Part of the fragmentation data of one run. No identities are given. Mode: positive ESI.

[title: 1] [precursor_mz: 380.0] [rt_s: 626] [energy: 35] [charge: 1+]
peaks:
311.9; 100

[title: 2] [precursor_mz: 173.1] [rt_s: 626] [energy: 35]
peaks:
172.9; 10
164.2; 74
156.1; 69
155.1; 100
151.2; 8
145.1; 59
143.2; 25
141.2; 12
132.2; 52
131.4; 45
130.6; 25
129.2; 12
127.2; 56
117.2; 48
114.3; 14
101.2; 24
99.3; 8
59.4; 16

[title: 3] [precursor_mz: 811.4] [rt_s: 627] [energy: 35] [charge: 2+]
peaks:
1222.5; 8
1166.5; 6
1165.5; 19
1164.5; 10
1066.4; 9
995.5; 5
793.7; 12
788.4; 25
737.5; 33
736.8; 100
727.8; 8
723.4; 5
722.7; 12
680.9; 19
680.2; 56
667.0; 5
666.2; 16

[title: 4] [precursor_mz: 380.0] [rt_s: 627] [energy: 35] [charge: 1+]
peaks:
311.9; 100

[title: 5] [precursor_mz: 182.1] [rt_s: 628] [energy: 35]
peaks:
165.1; 100
136.2; 26

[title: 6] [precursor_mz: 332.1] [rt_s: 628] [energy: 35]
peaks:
314.2; 100
170.1; 8
152.1; 7

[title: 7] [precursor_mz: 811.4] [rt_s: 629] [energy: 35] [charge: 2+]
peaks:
1222.5; 9
1166.6; 5
1165.5; 22
1164.6; 8
1066.5; 7
995.4; 5
793.7; 11
788.5; 27
737.5; 33
736.8; 100
728.5; 5
727.7; 5
723.6; 4
722.8; 16
681.0; 22
680.2; 50
666.4; 22

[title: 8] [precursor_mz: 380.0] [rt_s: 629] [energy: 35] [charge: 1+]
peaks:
311.9; 100

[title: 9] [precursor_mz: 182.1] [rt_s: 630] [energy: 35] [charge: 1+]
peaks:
165.1; 100
136.2; 24

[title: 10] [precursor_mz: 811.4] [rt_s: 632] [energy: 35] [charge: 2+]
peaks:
1222.5; 11
1166.5; 7
1165.5; 23
1164.5; 8
1066.5; 8
793.8; 8
789.0; 10
788.3; 18
738.0; 5
737.3; 31
736.7; 100
728.1; 10
723.5; 5
722.7; 12
680.9; 16
680.2; 48
666.4; 18

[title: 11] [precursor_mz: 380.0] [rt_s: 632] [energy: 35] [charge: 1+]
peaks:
311.9; 100

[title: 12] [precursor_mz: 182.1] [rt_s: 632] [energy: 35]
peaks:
165.1; 100
136.2; 25

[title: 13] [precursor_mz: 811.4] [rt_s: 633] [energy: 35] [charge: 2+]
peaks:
1222.5; 7
1166.6; 4
1165.5; 16
1164.4; 7
1066.5; 7
793.7; 9
789.0; 5
788.2; 14
737.9; 5
736.9; 100
728.0; 4
722.8; 11
681.0; 13
680.3; 43
666.2; 15

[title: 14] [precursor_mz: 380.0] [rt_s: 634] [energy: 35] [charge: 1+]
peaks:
311.9; 100

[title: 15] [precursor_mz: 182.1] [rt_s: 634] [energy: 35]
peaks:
165.1; 100
136.2; 24

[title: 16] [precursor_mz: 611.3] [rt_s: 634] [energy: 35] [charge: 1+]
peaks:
579.2; 40
578.4; 6
450.3; 100
449.2; 67
448.2; 24
438.2; 13
437.2; 9
399.2; 81
398.2; 67
397.3; 43
370.1; 6
369.3; 9
368.4; 6
367.2; 11
366.2; 8
365.2; 4
196.3; 8
195.2; 15

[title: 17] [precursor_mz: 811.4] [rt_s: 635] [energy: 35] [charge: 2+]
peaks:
1222.6; 8
1221.7; 5
1166.4; 4
1165.5; 19
1164.5; 8
1066.6; 8
995.5; 5
802.0; 5
793.7; 10
788.9; 10
788.2; 15
737.5; 34
736.8; 100
728.5; 7
723.0; 18
681.0; 18
680.3; 58
666.2; 13

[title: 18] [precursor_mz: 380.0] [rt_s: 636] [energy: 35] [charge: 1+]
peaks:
311.9; 100

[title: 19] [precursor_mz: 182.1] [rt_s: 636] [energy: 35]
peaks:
165.1; 100
136.2; 25

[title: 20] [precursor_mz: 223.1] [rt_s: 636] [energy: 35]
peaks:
217.0; 25
214.1; 11
209.3; 11
207.1; 100
205.2; 82
200.2; 10
195.1; 29
181.2; 12
180.1; 13
179.3; 11
177.2; 66
163.1; 15
159.2; 18
153.1; 54
152.3; 76
149.2; 10
145.1; 13
123.1; 11

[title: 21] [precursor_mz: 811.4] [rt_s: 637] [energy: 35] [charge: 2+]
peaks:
1222.6; 11
1165.6; 15
1164.6; 9
1066.5; 5
793.6; 10
788.5; 18
737.9; 4
736.9; 100
728.0; 7
723.0; 12
680.8; 11
680.2; 46
666.2; 14

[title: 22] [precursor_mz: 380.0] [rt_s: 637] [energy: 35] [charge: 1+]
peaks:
312.0; 100
311.1; 21
310.1; 5

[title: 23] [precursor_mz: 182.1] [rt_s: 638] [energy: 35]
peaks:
165.1; 100
136.2; 27

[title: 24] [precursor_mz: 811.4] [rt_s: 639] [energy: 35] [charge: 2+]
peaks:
1222.6; 6
1221.7; 7
1166.5; 4
1165.5; 18
1164.4; 9
1066.5; 5
1065.6; 4
793.6; 9
789.1; 6
788.3; 19
737.4; 22
736.7; 100
728.0; 5
722.7; 14
681.0; 17
680.2; 54
666.2; 14

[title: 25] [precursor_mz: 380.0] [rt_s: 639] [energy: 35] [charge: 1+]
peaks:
311.9; 100

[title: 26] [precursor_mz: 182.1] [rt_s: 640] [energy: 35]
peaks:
165.1; 100
136.3; 26

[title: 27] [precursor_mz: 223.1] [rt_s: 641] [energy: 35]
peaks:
216.6; 11
209.0; 25
207.2; 100
205.2; 73
197.0; 9
195.2; 45
187.2; 23
181.4; 21
178.2; 10
177.1; 64
163.2; 16
160.2; 10
157.8; 11
153.3; 25
152.2; 76
141.6; 12
137.1; 14
93.2; 9

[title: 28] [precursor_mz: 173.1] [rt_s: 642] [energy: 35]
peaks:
164.2; 57
159.2; 14
156.2; 52
155.1; 100
152.7; 17
150.1; 14
145.2; 69
143.4; 13
141.0; 11
137.1; 12
132.1; 68
131.3; 27
130.2; 16
129.2; 13
128.3; 11
127.1; 34
117.0; 11
59.4; 12

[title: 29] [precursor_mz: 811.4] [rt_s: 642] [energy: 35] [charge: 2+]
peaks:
1222.6; 7
1165.5; 16
1164.5; 6
1066.5; 7
793.6; 8
789.0; 6
788.3; 13
738.0; 5
736.9; 100
728.1; 5
722.7; 10
680.4; 60
667.0; 5
666.2; 11

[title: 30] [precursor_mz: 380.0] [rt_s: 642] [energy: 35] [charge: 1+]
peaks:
311.9; 100

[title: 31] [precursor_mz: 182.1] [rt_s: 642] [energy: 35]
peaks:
165.1; 100
136.2; 26

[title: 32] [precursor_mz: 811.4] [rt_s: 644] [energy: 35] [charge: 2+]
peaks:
1222.5; 11
1221.5; 5
1166.5; 5
1165.5; 22
1164.5; 13
1066.5; 9
1065.5; 6
995.5; 4
793.6; 11
789.0; 11
788.3; 20
737.4; 43
736.7; 100
728.4; 10
723.1; 23
681.0; 18
680.2; 75
666.5; 18

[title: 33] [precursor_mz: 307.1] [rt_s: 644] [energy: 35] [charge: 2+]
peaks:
538.1; 13
485.1; 4
484.1; 54
466.2; 4
409.0; 12
381.1; 9
356.1; 9
355.0; 95
298.6; 100
275.6; 43
269.6; 29
242.7; 33
130.2; 89

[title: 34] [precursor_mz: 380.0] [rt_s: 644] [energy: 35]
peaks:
311.9; 100

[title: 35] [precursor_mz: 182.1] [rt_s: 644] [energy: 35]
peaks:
165.1; 100
136.2; 26

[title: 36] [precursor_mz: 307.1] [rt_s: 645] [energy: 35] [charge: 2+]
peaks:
538.1; 15
484.1; 57
409.1; 10
381.1; 5
356.2; 9
355.1; 100
299.2; 10
298.6; 78
275.7; 52
269.7; 33
242.8; 32
130.2; 98

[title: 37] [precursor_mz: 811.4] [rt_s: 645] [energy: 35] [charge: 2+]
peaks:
1222.6; 7
1221.9; 6
1166.6; 6
1165.5; 24
1164.6; 8
1066.4; 7
802.4; 4
793.9; 10
788.5; 27
737.5; 33
736.8; 100
728.4; 6
723.0; 16
681.3; 4
680.4; 77
666.6; 13
666.0; 7
308.2; 4

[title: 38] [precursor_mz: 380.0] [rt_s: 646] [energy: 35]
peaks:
311.9; 100

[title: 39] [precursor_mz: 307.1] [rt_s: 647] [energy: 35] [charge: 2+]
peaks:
538.2; 14
485.2; 6
484.1; 61
409.2; 19
381.0; 6
356.2; 6
355.1; 100
299.2; 10
298.5; 96
275.7; 53
269.6; 39
243.2; 6
242.6; 29
130.1; 98

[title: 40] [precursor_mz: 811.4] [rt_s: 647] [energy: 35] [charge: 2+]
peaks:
1222.5; 10
1166.6; 7
1165.5; 22
1164.5; 11
1066.5; 8
1065.5; 5
995.4; 4
793.6; 12
788.4; 28
737.4; 48
736.7; 100
728.1; 9
723.5; 5
722.8; 13
680.9; 25
680.2; 56
666.4; 23

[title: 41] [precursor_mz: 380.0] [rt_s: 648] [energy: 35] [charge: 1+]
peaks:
312.0; 100
311.4; 12

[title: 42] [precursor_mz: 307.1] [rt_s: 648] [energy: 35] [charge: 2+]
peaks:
538.1; 14
485.2; 8
484.1; 64
409.2; 13
381.0; 8
356.2; 6
355.0; 97
298.6; 100
275.6; 49
269.6; 38
242.7; 35
130.2; 91

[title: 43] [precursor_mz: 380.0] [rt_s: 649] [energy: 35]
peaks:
311.9; 100

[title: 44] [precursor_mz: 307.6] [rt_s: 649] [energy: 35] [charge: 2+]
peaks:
538.1; 13
486.1; 4
485.1; 10
484.1; 59
409.2; 11
381.0; 6
357.2; 4
356.2; 14
355.1; 100
299.7; 6
298.7; 95
276.7; 4
275.7; 42
269.7; 36
260.7; 5
242.8; 35
131.2; 8
130.1; 97

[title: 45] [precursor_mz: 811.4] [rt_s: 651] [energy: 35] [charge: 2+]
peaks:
1222.5; 6
1166.5; 7
1165.5; 17
1164.5; 9
1066.4; 9
1065.4; 5
794.1; 5
793.2; 7
788.5; 24
737.5; 27
736.8; 100
728.0; 5
723.6; 6
722.8; 13
681.0; 15
680.2; 56
666.5; 14
665.9; 5

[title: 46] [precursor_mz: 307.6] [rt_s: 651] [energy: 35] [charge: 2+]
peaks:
538.1; 13
485.1; 8
484.1; 57
409.1; 11
380.9; 6
357.3; 4
356.2; 12
355.1; 100
299.8; 4
298.7; 87
298.0; 9
276.6; 5
275.7; 47
269.7; 45
242.7; 34
179.1; 4
131.3; 6
130.2; 93

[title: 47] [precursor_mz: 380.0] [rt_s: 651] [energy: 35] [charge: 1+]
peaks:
311.9; 100

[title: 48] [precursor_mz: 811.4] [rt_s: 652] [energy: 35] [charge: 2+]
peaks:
1222.7; 6
1222.0; 6
1166.5; 7
1165.5; 17
1164.6; 10
1066.6; 7
1065.4; 4
793.6; 14
789.0; 7
788.3; 20
737.5; 28
736.7; 100
723.0; 14
681.0; 15
680.2; 50
666.2; 13

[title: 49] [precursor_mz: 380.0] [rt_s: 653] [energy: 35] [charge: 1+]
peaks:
312.0; 100

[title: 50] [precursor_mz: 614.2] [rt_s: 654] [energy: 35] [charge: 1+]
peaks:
596.2; 34
485.1; 100
484.1; 36
467.2; 7
448.2; 5
410.1; 7
356.1; 75
355.0; 64

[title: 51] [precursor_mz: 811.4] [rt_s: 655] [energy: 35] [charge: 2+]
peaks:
1222.5; 9
1221.5; 6
1166.4; 8
1165.5; 22
1164.5; 10
1066.4; 10
995.6; 6
793.6; 12
788.5; 24
737.4; 36
736.7; 100
727.7; 5
723.0; 20
681.0; 19
680.2; 63
667.0; 5
666.3; 17

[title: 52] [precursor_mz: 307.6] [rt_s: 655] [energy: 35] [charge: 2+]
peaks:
539.2; 5
538.1; 13
485.0; 9
484.1; 62
409.1; 12
381.0; 6
356.0; 16
355.0; 97
299.3; 23
298.5; 76
275.7; 52
269.7; 39
242.8; 36
179.2; 5
131.2; 5
130.2; 100

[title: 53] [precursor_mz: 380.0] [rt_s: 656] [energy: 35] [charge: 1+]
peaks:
311.9; 100

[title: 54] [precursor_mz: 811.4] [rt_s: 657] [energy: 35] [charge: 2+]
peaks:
1222.5; 7
1166.5; 7
1165.5; 21
1164.5; 7
1066.5; 9
793.5; 9
788.5; 24
737.4; 34
736.7; 100
728.0; 8
722.8; 13
681.0; 14
680.2; 54
666.5; 12

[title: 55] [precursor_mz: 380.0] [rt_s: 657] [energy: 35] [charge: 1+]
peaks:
311.9; 100

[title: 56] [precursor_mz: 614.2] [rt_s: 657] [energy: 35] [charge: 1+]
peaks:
596.1; 32
539.1; 5
485.1; 100
484.2; 36
467.2; 6
356.2; 69
355.1; 63

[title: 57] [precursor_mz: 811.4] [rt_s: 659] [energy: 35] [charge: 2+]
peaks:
1222.5; 8
1166.5; 4
1165.5; 19
1164.4; 6
1066.4; 5
1065.4; 5
793.7; 13
788.5; 22
737.5; 35
736.8; 100
727.7; 6
722.7; 12
681.0; 16
680.2; 41
667.0; 4
666.3; 11

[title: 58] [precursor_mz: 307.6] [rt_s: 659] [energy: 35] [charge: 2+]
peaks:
538.1; 15
485.2; 12
484.1; 57
409.1; 16
381.0; 8
357.1; 5
356.1; 12
355.1; 99
298.7; 100
275.7; 47
269.7; 33
242.7; 35
179.1; 7
130.2; 92

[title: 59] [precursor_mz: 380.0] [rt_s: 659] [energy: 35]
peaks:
311.9; 100

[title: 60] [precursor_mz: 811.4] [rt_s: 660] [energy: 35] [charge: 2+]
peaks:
1222.5; 9
1221.6; 4
1166.5; 5
1165.5; 17
1164.6; 11
1066.5; 7
995.4; 5
793.6; 13
788.5; 28
737.4; 27
736.8; 100
728.6; 5
723.2; 14
722.5; 5
681.1; 21
680.2; 54
666.2; 13

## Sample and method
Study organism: Spinacia oleracea
Instrument: LTQ-FT (Thermo Fisher Scientific)
This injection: organism: Spinacia oleracea; tissue: leaf; cultivar: Kurohaminstarland
Title: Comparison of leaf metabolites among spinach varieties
